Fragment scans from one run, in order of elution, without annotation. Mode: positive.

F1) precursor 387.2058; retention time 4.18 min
tall (> 33 %): m/z 285.1675,387.2053
medium (8–33 %): m/z 124.9919,385.1903
short (≤ 8 %): m/z 105.0374,119.0550,121.0703,147.0890,159.0938,189.0662,286.1714,325.1974,327.1815,355.1779

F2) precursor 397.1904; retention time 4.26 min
tall (> 33 %): m/z 337.1660,397.1903
medium (8–33 %): m/z 338.1686,355.1783
short (≤ 8 %): m/z 93.0357,119.0549,133.0740,145.0743,165.0300,167.0460,197.1116,339.1785,356.1826,357.1920

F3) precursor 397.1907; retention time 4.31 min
tall (> 33 %): m/z 337.1667,397.1898
medium (8–33 %): m/z 338.1707,339.1817,355.1780
short (≤ 8 %): m/z 105.0382,119.0556,121.0706,131.0566,133.0729,145.0738,147.0910,157.0743,171.0939

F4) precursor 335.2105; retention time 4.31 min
tall (> 33 %): m/z 135.0524,149.0699,163.0873
medium (8–33 %): m/z 93.0359,105.0378,107.0540,119.0556,121.0715,133.0725,145.0743,161.0707,175.0880,193.1009,206.1100

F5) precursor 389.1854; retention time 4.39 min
tall (> 33 %): m/z 341.1614,355.1779,389.1849
medium (8–33 %): m/z 219.0432,271.1144,283.1518,342.1655,356.1825,387.2055
short (≤ 8 %): m/z 107.0538,133.0722,327.1800,329.1608,369.1931

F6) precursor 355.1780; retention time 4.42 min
tall (> 33 %): m/z 355.1781
short (≤ 8 %): m/z 95.0517,107.0540,121.0353,133.0709,142.0509,143.0588,145.0733,157.0747,159.0922,171.0919,255.1261,325.1661,337.1628

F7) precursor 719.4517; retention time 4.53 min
tall (> 33 %): m/z 371.2104,373.2260,403.2384
medium (8–33 %): m/z 339.1819,341.1971,343.2129,369.1940,372.2132,374.2300,385.2260,399.2065,400.2102,401.2217,404.2427

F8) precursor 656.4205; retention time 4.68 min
tall (> 33 %): m/z 341.1982
medium (8–33 %): m/z 342.2015,393.1872
short (≤ 8 %): m/z 227.1613,294.1975,301.2038,319.2151,331.1835,337.1674,338.1886,339.1817,343.2130,357.1648,375.1765

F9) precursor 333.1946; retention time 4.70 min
tall (> 33 %): m/z 165.0665
medium (8–33 %): m/z 137.0686,149.0702,166.0700,177.0678,189.0690,203.0862
short (≤ 8 %): m/z 109.0698,175.0879,191.0843,204.0899,205.1015,283.1544,301.1662

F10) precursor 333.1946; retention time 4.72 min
tall (> 33 %): m/z 165.0665,203.0856
medium (8–33 %): m/z 137.0686,149.0697,166.0689,177.0678,189.0690,191.0844
short (≤ 8 %): m/z 109.0701,119.0551,121.0707,145.0753,157.0757,205.1015

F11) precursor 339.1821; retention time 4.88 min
tall (> 33 %): m/z 339.1824
short (≤ 8 %): m/z 95.0532,105.0390,119.0545,145.0743,147.0909,149.0724,159.0910,161.0716,171.0950,173.1091,297.2048,313.1703,331.1834

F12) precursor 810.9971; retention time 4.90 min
tall (> 33 %): m/z 494.2831,494.7848,652.3893,652.8913,653.3925
medium (8–33 %): m/z 317.1996,337.1815,373.1601,495.2891,495.7917,503.2886,503.7906,653.8940,671.3644

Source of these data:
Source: Sarcophyton glaucum
Mass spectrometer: maXis
Study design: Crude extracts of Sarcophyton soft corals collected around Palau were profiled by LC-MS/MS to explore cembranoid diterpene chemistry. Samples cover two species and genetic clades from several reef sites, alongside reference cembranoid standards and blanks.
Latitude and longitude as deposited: 7.21 N, 134.38 E
Material: soft coral crude extract
Setting: Neco Channel
Method: C18 reverse phase, ESI positive, maXis
Strain: S. glaucum clade D
Extract: dichloromethane-methanol (1:1)
Data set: Sarcophyton coral samples from Palau
Repository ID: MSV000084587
